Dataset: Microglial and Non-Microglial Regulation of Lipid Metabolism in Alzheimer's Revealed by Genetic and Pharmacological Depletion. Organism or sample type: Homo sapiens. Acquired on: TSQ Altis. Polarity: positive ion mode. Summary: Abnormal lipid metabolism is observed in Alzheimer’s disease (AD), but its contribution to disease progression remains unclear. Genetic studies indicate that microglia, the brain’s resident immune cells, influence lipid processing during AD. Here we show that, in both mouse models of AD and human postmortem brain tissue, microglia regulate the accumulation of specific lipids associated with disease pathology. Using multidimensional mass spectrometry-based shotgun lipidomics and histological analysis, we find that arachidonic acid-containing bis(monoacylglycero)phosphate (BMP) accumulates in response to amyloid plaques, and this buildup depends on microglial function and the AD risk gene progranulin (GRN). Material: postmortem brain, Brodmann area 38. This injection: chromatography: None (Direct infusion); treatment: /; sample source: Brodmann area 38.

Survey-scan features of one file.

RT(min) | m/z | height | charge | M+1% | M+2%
0.07 | 445.2 | 3.6e6 | - | - | -
0.07 | 503.3 | 2.4e6 | - | - | -
0.07 | 504.3 | 1.9e6 | - | - | -
0.08 | 217.0 | 7.4e7 | 1 | 11 | -
0.08 | 229.0 | 1.2e7 | - | - | -
0.08 | 249.1 | 8.2e6 | - | - | -
0.08 | 213.1 | 5.7e6 | - | - | -
0.08 | 251.0 | 5.4e6 | - | - | -
0.08 | 201.0 | 5.0e6 | - | - | -
0.08 | 223.1 | 4.5e6 | - | - | -
0.08 | 230.1 | 4.4e6 | - | - | -
0.08 | 241.0 | 4.3e6 | - | - | -
0.08 | 227.0 | 4.0e6 | - | - | -
0.08 | 237.0 | 3.4e6 | - | - | -
0.08 | 231.0 | 3.4e6 | - | - | -
0.08 | 255.0 | 3.4e6 | - | - | -
0.08 | 209.0 | 3.3e6 | - | - | -
0.08 | 216.1 | 3.1e6 | - | - | -
0.08 | 225.0 | 3.1e6 | - | - | -
0.08 | 253.1 | 3.0e6 | - | - | -
0.08 | 203.0 | 2.9e6 | - | - | -
0.08 | 234.1 | 2.4e6 | - | - | -
0.08 | 221.0 | 2.3e6 | - | - | -
0.08 | 240.1 | 2.2e6 | - | - | -
0.08 | 252.1 | 2.0e6 | - | - | -
0.08 | 206.0 | 1.6e6 | - | - | -
0.08 | 210.0 | 1.6e6 | - | - | -
0.08 | 254.1 | 1.4e6 | - | - | -
0.08 | 212.1 | 1.4e6 | - | - | -
0.08 | 224.0 | 1.2e6 | - | - | -
0.17 | 473.3 | 1.4e6 | - | - | -
0.19 | 597.9 | 4.7e5 | - | - | -
0.21 | 378.2 | 9.0e5 | - | - | -
0.23 | 585.9 | 4.2e5 | - | - | -
0.24 | 420.2 | 1.1e6 | - | - | -
0.24 | 447.2 | 5.6e5 | - | - | -
0.25 | 531.3 | 1.1e6 | - | - | -
0.25 | 461.2 | 7.8e5 | - | - | -
0.25 | 577.6 | 4.3e5 | - | - | -
0.27 | 438.2 | 1.7e6 | - | - | -
